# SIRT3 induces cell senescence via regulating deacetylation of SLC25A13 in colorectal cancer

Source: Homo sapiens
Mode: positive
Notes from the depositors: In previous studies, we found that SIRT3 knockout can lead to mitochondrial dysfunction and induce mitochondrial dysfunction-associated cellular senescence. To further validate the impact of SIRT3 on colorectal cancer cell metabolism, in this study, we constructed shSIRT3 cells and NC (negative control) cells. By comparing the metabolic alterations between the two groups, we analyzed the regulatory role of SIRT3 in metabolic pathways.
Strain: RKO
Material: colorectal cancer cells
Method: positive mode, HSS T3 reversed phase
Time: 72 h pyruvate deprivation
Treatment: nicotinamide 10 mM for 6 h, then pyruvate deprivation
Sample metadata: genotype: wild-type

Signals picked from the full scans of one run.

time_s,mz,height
729,343.7858,1.6e6
729,536.3685,1.5e6
729,156.9900,1.5e6
729,113.0165,1.4e6
729,366.3052,1.2e6
729,111.5189,1.1e6
729,329.2684,9.9e5
729,436.3533,8.6e5
729,284.2934,7.6e5
729,776.5771,7.6e5
729,153.9927,7.2e5
729,263.2356,6.8e5
729,79.8405,6.7e5
729,390.2338,6.7e5
729,203.0209,5.1e5
729,584.4707,5.0e5
729,88.5092,4.7e5
729,407.3438,4.4e5
729,442.3519,3.9e5
729,81.7289,3.2e5
729,82.7267,3.1e5
730,792.5486,2.1e6
730,542.3193,2.1e6
730,255.2305,2.0e6
730,120.0252,1.8e6
730,524.3691,1.8e6
730,689.5555,1.8e6
730,84.2845,1.7e6
730,111.5217,1.7e6
730,812.5398,1.1e6
730,690.5031,1.1e6
730,366.8067,1.0e6
730,336.2762,1.0e6
730,81.5054,9.9e5
730,241.2263,8.8e5
730,121.0229,8.2e5
730,271.2858,8.1e5
730,798.5954,7.4e5
730,296.2569,7.4e5
730,183.0091,6.8e5
730,821.6199,6.3e5
730,783.6321,5.5e5
730,356.2920,5.5e5
730,545.3998,4.8e5
730,345.2815,4.7e5
730,842.6584,4.0e5
731,692.5552,5.2e6
731,701.5552,4.2e6
731,792.5856,4.2e6
731,84.5084,4.2e6
731,720.5486,3.9e6
731,731.6021,3.3e6
731,333.2770,3.1e6
731,586.3321,3.0e6
731,81.3939,2.7e6
731,313.2719,2.6e6
731,772.6169,2.5e6
731,722.5065,2.5e6
731,766.5699,2.5e6
731,690.5394,2.2e6
731,748.5192,2.1e6
731,811.5996,2.0e6
731,700.5238,1.9e6
731,675.5399,1.9e6
731,84.6199,1.9e6
731,836.6071,1.7e6
731,818.6009,1.6e6
731,81.3925,1.5e6
731,743.5736,1.4e6
731,87.3990,1.4e6
731,674.5066,1.4e6
731,788.5437,1.3e6
731,776.5522,1.2e6
731,84.2830,1.0e6
731,84.6184,1.0e6
731,790.5340,9.1e5
731,740.5173,8.7e5
731,353.2968,8.4e5
731,816.6427,8.2e5
731,147.0847,7.9e5
731,729.5867,7.5e5
731,496.4186,7.4e5
731,476.2725,7.3e5
731,540.4446,7.2e5
731,81.6178,7.2e5
731,112.5194,6.6e5
731,501.3739,6.6e5
731,81.5040,5.9e5
731,739.5062,5.7e5
731,413.3217,5.3e5
731,757.6181,5.1e5
731,78.5033,4.9e5
731,328.2608,4.3e5
731,254.2467,4.0e5
731,87.5094,3.9e5
731,81.7291,3.7e5
731,391.3397,3.5e5
732,716.5550,5.2e6
732,772.5803,5.2e6
732,324.3244,5.2e6
